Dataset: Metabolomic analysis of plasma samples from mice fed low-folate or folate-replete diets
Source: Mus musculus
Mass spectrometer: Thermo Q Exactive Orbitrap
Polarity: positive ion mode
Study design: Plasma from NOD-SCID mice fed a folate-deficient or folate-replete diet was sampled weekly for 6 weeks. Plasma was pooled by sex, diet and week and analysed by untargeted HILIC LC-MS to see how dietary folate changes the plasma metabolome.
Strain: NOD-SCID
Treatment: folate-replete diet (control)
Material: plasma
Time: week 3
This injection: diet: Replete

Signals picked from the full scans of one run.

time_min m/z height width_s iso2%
1.23 151.098 2.6e5 6 -
1.23 111.092 1.9e5 7 -
1.23 172.072 1.7e5 5 -
1.29 212.176 1.3e5 6 -
1.29 211.181 9.0e4 51 -
1.33 95.060 8.9e5 26 -
1.33 114.091 8.5e5 10 -
1.33 121.966 1.9e5 94 -
1.35 233.915 3.5e5 79 -
1.37 103.087 3.5e5 7 -
1.37 151.098 2.5e5 9 -
1.37 153.113 2.0e5 18 -
1.37 111.092 1.8e5 7 -
1.37 178.109 9.1e4 18 -
1.39 89.060 9.1e5 5 -
1.39 212.178 1.3e5 10 -
1.43 104.071 6.4e5 23 -
1.47 103.955 2.4e5 101 -
1.51 84.283 7.1e5 5 -
1.51 902.574 5.5e5 7 -
1.51 876.558 4.6e5 5 -
1.51 576.499 3.0e5 7 -
1.51 89.953 2.9e5 6 -
1.53 764.520 8.2e5 17 -
1.53 672.488 6.6e5 12 -
1.53 614.446 6.5e5 8 -
1.53 760.051 5.4e5 8 -
1.53 600.507 2.2e5 5 -
1.53 98.373 2.2e5 5 -
1.55 674.285 8.4e5 6 -
1.55 701.508 7.8e5 9 -
1.55 753.062 7.8e5 9 -
1.55 731.031 7.7e5 9 -
1.55 828.551 7.3e5 18 -
1.55 878.568 5.5e5 10 -
1.55 430.380 5.4e5 15 -
1.55 654.331 5.3e5 10 -
1.55 781.586 4.7e5 15 -
1.55 887.406 3.6e5 9 -
1.57 768.550 8.4e5 14 -
1.57 766.536 8.2e5 16 -
1.57 794.566 7.5e5 20 -
1.57 792.551 6.7e5 16 -
1.57 754.536 6.6e5 13 -
1.57 771.571 6.5e5 18 -
1.57 839.628 5.2e5 22 -
1.57 84.060 5.0e5 8 -
1.57 87.397 4.9e5 18 -
1.57 87.621 3.7e5 6 -
1.57 556.405 3.2e5 7 -
1.57 84.619 2.5e5 5 -
1.59 860.612 9.7e5 22 -
1.59 856.579 8.0e5 17 -
1.59 643.466 8.0e5 9 -
1.59 87.061 7.1e5 17 -
1.59 778.536 6.6e5 16 -
1.59 554.462 5.4e5 16 -
1.59 570.456 4.6e5 8 -
1.59 748.525 3.9e5 16 -
1.59 371.100 3.6e5 9 -
1.59 86.726 2.2e5 15 -
1.61 610.182 9.0e5 13 -
1.61 684.201 8.6e5 12 -
1.61 90.064 8.6e5 12 -
1.61 89.728 7.3e5 17 -
1.61 466.410 6.7e5 13 -
1.61 429.372 4.9e5 12 -
1.61 86.727 4.5e5 16 -
1.61 584.473 4.4e5 15 -
1.61 811.103 4.3e5 10 -
1.61 829.555 3.9e5 14 -
1.61 803.602 3.3e5 7 -
1.61 92.284 2.3e5 10 -
1.63 89.953 9.7e5 8 -
1.63 855.569 8.1e5 15 -
1.63 799.602 7.8e5 15 -
1.63 790.573 7.7e5 15 -
1.63 244.191 6.6e5 10 -
1.63 526.432 6.2e5 7 -
1.63 482.405 5.9e5 18 -
1.63 598.489 5.1e5 13 -
1.63 184.077 5.0e5 8 -
1.63 747.571 4.2e5 13 -
1.63 189.641 4.1e5 18 -
1.63 818.567 4.1e5 17 -
1.63 491.374 4.0e5 14 -
1.63 198.185 3.4e5 11 -
1.63 802.622 3.4e5 9 -
1.63 637.982 3.4e5 9 -
1.63 229.199 3.2e5 12 -
1.63 92.618 3.1e5 13 -
1.63 767.540 2.9e5 12 -
1.63 90.288 2.7e5 8 -
1.63 201.641 2.1e5 7 -
1.63 140.011 1.9e5 7 -
1.65 85.076 8.6e5 6 -
1.65 786.673 8.1e5 18 -
1.65 394.352 7.2e5 17 -
1.65 226.180 7.0e5 14 -
1.65 744.588 6.4e5 25 -
1.65 422.384 5.7e5 14 -
1.65 770.600 5.7e5 17 -
1.65 769.555 5.6e5 17 -
1.65 745.592 5.4e5 16 -
1.65 92.620 5.1e5 17 -
1.65 90.176 4.8e5 28 -
1.65 87.285 4.7e5 15 -
1.65 729.588 4.6e5 22 -
1.65 686.199 4.4e5 15 -
1.65 793.556 4.1e5 12 -
1.65 857.582 4.0e5 8 -
1.65 512.415 3.4e5 8 -
1.65 223.063 3.2e5 15 -
1.65 303.289 3.1e5 5 -
1.65 84.731 2.4e5 9 -
1.67 355.284 9.1e5 15 -
1.67 496.420 6.2e5 20 -
1.67 540.447 6.2e5 14 -
1.67 861.617 6.1e5 17 -
1.67 408.368 5.5e5 17 -
1.67 378.357 4.4e5 8 -
1.67 399.250 4.3e5 16 -
1.67 364.342 4.1e5 11 -
1.67 468.389 3.7e5 11 -
1.67 297.082 2.7e5 9 -
1.69 89.953 9.3e5 8 -
1.69 338.341 9.1e5 15 -
1.69 795.606 9.0e5 18 -
1.69 438.378 8.9e5 11 -
1.69 820.619 8.9e5 17 -
1.69 689.557 7.7e5 29 -
1.69 510.436 7.3e5 17 -
1.69 90.290 6.5e5 14 -
1.69 92.731 6.2e5 22 -
1.69 87.623 5.6e5 7 -
1.69 305.247 5.5e5 13 -
1.69 424.363 5.2e5 17 -
1.69 87.622 5.0e5 24 -
1.69 337.273 4.8e5 17 -
1.69 765.524 4.0e5 13 -
1.69 759.120 3.2e5 10 -
1.69 78.174 3.0e5 21 -
1.71 746.604 9.5e5 22 -
1.71 312.326 9.1e5 18 -
1.71 731.605 7.1e5 17 -
1.71 421.317 6.9e5 11 -
1.71 311.313 6.4e5 18 -
1.71 299.258 4.7e5 9 -
1.71 90.288 3.4e5 17 -
1.71 377.325 3.2e5 13 -
1.71 84.731 3.2e5 10 -
1.71 85.842 2.5e5 8 -
1.73 279.231 9.7e5 15 -
1.73 805.619 7.4e5 17 -
1.73 561.535 6.6e5 11 -
1.73 245.226 6.3e5 16 -
1.73 284.294 5.1e5 25 -
1.73 297.242 4.5e5 15 -
1.73 352.160 4.2e5 13 -
1.73 779.540 4.0e5 15 -
1.73 825.617 3.9e5 14 -
1.73 193.159 3.5e5 7 -
1.73 223.169 3.5e5 10 -
1.73 196.648 2.8e5 9 -
1.74 552.403 9.7e5 24 -
1.74 254.248 8.7e5 10 -
1.74 327.008 7.8e5 14 -
1.74 453.368 7.2e5 18 -
1.74 380.336 7.0e5 9 -
1.74 596.416 6.9e5 11 -
1.74 303.231 6.4e5 9 -
1.74 742.573 5.2e5 16 -
1.74 433.330 4.0e5 7 -
1.74 166.063 4.0e5 7 -
1.74 385.346 3.4e5 10 -
1.76 796.617 9.1e5 11 -
1.76 392.254 6.9e5 14 -
1.76 219.195 6.1e5 15 -
1.76 321.242 5.8e5 13 -
1.76 506.356 5.7e5 14 -
1.76 598.430 5.4e5 26 -
1.76 736.574 4.6e5 13 -
1.76 249.185 4.2e5 25 -
1.76 90.401 4.2e5 26 -
1.78 705.580 8.2e5 16 -
1.78 378.265 6.1e5 20 -
1.78 295.226 4.9e5 8 -
1.78 447.347 3.4e5 10 -
1.78 251.200 3.0e5 21 -
1.80 815.631 9.2e5 36 -
1.80 171.138 7.3e5 11 -
1.80 536.371 7.1e5 22 -
1.80 775.599 6.6e5 8 -
1.80 90.290 6.0e5 8 -
1.80 277.216 5.1e5 14 -
1.80 296.258 4.5e5 15 -
1.80 275.112 4.1e5 10 -
1.82 299.139 8.3e5 13 -
1.82 278.247 8.2e5 15 -
1.82 496.052 6.4e5 21 -
1.82 329.005 6.2e5 16 -
1.82 104.107 4.7e5 23 -
1.82 283.274 4.7e5 15 -
1.82 98.984 4.2e5 30 -
1.82 311.179 3.4e5 11 -
1.84 253.143 9.0e5 10 -
1.84 189.148 4.4e5 7 -
1.86 158.154 1.0e6 13 -
1.86 502.331 8.1e5 17 -
1.86 527.296 7.5e5 22 -
1.86 104.105 6.2e5 24 -
1.86 97.101 5.3e5 9 -
1.86 80.049 4.8e5 16 -
1.86 400.243 2.9e5 11 -
1.86 87.734 2.6e5 11 -
1.88 566.321 7.6e5 33 -
1.88 369.351 7.2e5 15 -
1.88 504.341 6.4e5 15 -
1.88 221.153 5.0e5 18 -
1.88 433.330 4.8e5 16 -
1.88 130.587 2.5e5 17 -
1.90 101.060 9.7e5 63 -
1.90 524.330 9.5e5 24 -
1.90 424.342 7.6e5 21 -
1.90 572.370 6.9e5 23 -
1.90 184.069 6.7e5 9 -
1.90 71.072 4.5e5 21 -
1.90 223.169 3.8e5 22 -
1.90 252.159 3.6e5 7 -
1.90 140.011 3.4e5 15 -
1.90 258.110 3.2e5 15 -
1.92 217.107 8.0e5 7 -
1.92 478.328 6.2e5 11 -
1.92 520.029 5.4e5 10 -
1.92 192.138 3.9e5 8 -
1.94 372.310 8.8e5 33 -
1.94 87.063 7.6e5 12 -
1.94 508.376 7.6e5 23 -
1.94 540.366 7.3e5 23 -
1.94 496.042 6.9e5 20 -
1.94 503.297 6.5e5 20 -
1.94 181.086 5.6e5 8 -
1.94 124.083 5.5e5 21 -
1.94 506.363 5.2e5 8 -
1.94 118.065 5.0e5 25 -
1.94 87.623 4.2e5 17 -
1.94 113.060 4.1e5 8 -
1.94 90.290 3.7e5 16 -
1.94 197.154 3.2e5 9 -
1.96 251.185 9.4e5 8 -
1.96 211.096 6.7e5 9 -
1.96 105.033 5.1e5 7 -
1.96 564.359 3.4e5 9 -
1.96 259.190 2.9e5 6 -
1.97 496.634 7.1e5 20 -
1.97 427.360 5.8e5 15 -
1.97 520.656 5.7e5 17 -
1.97 163.133 5.4e5 12 -
1.97 89.842 4.7e5 13 -
1.97 220.133 3.8e5 7 -
1.97 510.389 3.2e5 9 -
1.97 237.196 2.4e5 15 -
1.99 398.326 8.8e5 17 -
1.99 272.222 5.6e5 10 -
1.99 497.305 5.1e5 9 -
1.99 520.033 4.1e5 10 -
1.99 265.180 3.5e5 15 -
1.99 285.094 2.2e5 10 -
2.01 476.306 9.1e5 10 -
2.01 479.296 6.0e5 26 -
2.01 500.304 4.3e5 16 -
2.01 590.321 3.4e5 15 -
2.01 191.160 3.2e5 8 -
2.01 153.127 2.5e5 13 -
2.03 216.196 8.2e5 9 -
2.03 480.344 4.6e5 12 -
2.03 193.159 3.7e5 21 -
2.03 109.101 2.7e5 22 -
2.03 183.101 2.4e5 20 -
2.05 343.295 5.2e5 13 -
2.05 155.107 4.7e5 17 -
2.05 166.144 4.0e5 5 -
2.05 839.631 3.7e5 10 -
2.05 371.298 3.7e5 13 -
2.05 209.153 3.6e5 10 -
2.05 513.339 3.5e5 16 -
2.05 818.602 2.6e5 6 -
2.05 338.342 2.1e5 6 -
2.07 344.279 5.9e5 12 -
2.07 368.279 5.8e5 17 -
2.07 342.263 5.4e5 12 -
2.07 410.326 5.1e5 12 -
2.07 371.227 4.8e5 9 -
2.07 213.148 4.5e5 6 -
2.07 179.128 4.2e5 13 -
2.07 119.086 1.6e5 7 -
2.09 163.148 8.4e5 7 -
2.09 181.159 6.5e5 8 -
2.09 323.206 6.3e5 8 -
2.09 245.174 4.9e5 6 -
2.09 208.133 3.1e5 6 -
2.09 243.206 2.8e5 10 -
2.09 227.164 2.6e5 5 -
2.11 357.278 7.5e5 9 -
2.11 107.070 6.3e5 8 -
2.11 363.216 4.4e5 8 -
2.11 707.426 4.1e5 15 -
2.11 84.620 4.0e5 20 -
2.11 328.248 4.0e5 10 -
2.11 125.090 3.2e5 36 -
2.11 638.571 2.8e5 8 -
2.13 91.075 9.5e5 8 -
2.13 83.060 8.9e5 17 -
2.13 311.222 8.5e5 6 -
2.13 516.299 7.6e5 8 -
2.13 480.278 6.9e5 8 -
2.13 157.084 6.9e5 7 -
2.13 277.181 6.3e5 5 -
2.13 211.144 5.1e5 10 -
2.13 85.076 4.5e5 9 -
2.13 812.671 3.5e5 23 -
2.13 775.600 3.1e5 12 -
2.15 158.117 9.4e5 7 -
2.15 593.333 8.7e5 8 -
2.15 498.288 4.6e5 8 -
2.15 167.107 3.7e5 13 -
2.15 184.077 3.7e5 9 -
2.15 87.063 3.6e5 10 -
2.15 333.206 3.4e5 8 -
2.15 338.232 2.8e5 8 -
2.17 533.325 8.8e5 8 -
2.17 102.091 8.8e5 7 -
2.17 380.255 7.0e5 7 -
2.17 84.508 6.3e5 7 -
2.17 214.144 5.5e5 7 -
2.17 123.117 5.2e5 16 -
2.17 316.248 5.1e5 9 -
2.17 180.102 3.4e5 12 -
2.17 207.124 3.2e5 15 -
2.17 81.070 2.4e5 10 -
2.19 192.159 9.2e5 6 -
2.19 166.097 8.0e5 228 -
2.19 184.170 7.7e5 12 -
2.19 290.232 7.0e5 5 -
2.19 128.107 5.6e5 3 -
2.19 202.107 5.4e5 6 -
2.19 358.259 5.3e5 5 -
2.19 106.086 5.0e5 8 -
2.19 373.273 4.9e5 5 -
2.19 787.663 3.9e5 26 -
2.19 240.159 3.8e5 3 -
2.19 355.263 3.6e5 5 -
2.19 195.138 3.5e5 29 -
2.19 85.065 3.5e5 5 -
2.19 135.116 3.4e5 12 -
2.19 75.548 3.3e5 6 -
2.19 382.272 2.4e5 7 -
2.19 207.174 1.9e5 9 -
2.21 177.112 9.1e5 13 -
2.21 200.092 8.8e5 5 -
2.21 176.092 8.0e5 11 -
2.21 189.113 7.3e5 9 -
2.21 286.201 5.7e5 8 -
2.21 84.044 4.6e5 15 -
2.21 170.154 3.6e5 5 -
2.21 805.554 2.6e5 22 -
2.21 332.242 2.6e5 5 -
2.21 170.117 1.6e5 28 -
2.22 814.685 9.5e5 67 -
2.22 412.209 5.5e5 6 -
2.22 158.081 4.6e5 9 -
2.22 194.085 4.2e5 23 -
2.22 827.748 3.6e5 6 -
2.22 705.580 2.8e5 35 -
2.22 197.128 2.6e5 13 -
2.22 567.324 2.0e5 6 -
2.22 768.551 1.9e5 12 -
2.22 212.128 1.8e5 5 -
2.22 729.588 1.5e5 11 -
2.22 90.401 1.3e5 15 -
2.22 78.174 1.3e5 24 -
2.24 208.097 6.3e5 21 -
2.24 248.169 4.9e5 19 -
2.24 785.648 2.4e5 28 -
2.24 766.572 1.8e5 12 -
2.24 839.630 1.6e5 26 -
2.24 358.207 1.6e5 7 -
2.24 213.113 1.5e5 45 -
2.26 120.081 9.6e5 24 -
2.26 212.149 5.6e5 13 -
2.26 349.237 3.5e5 15 -
2.26 231.124 2.6e5 23 -
2.26 87.623 2.3e5 26 -
2.28 237.196 2.4e5 22 -
2.28 190.097 1.5e5 19 -
2.28 87.044 1.1e5 14 -
2.30 279.134 3.4e5 20 -
2.30 123.080 1.1e5 33 -
2.32 168.065 5.2e5 13 -
2.32 176.128 5.1e5 15 -
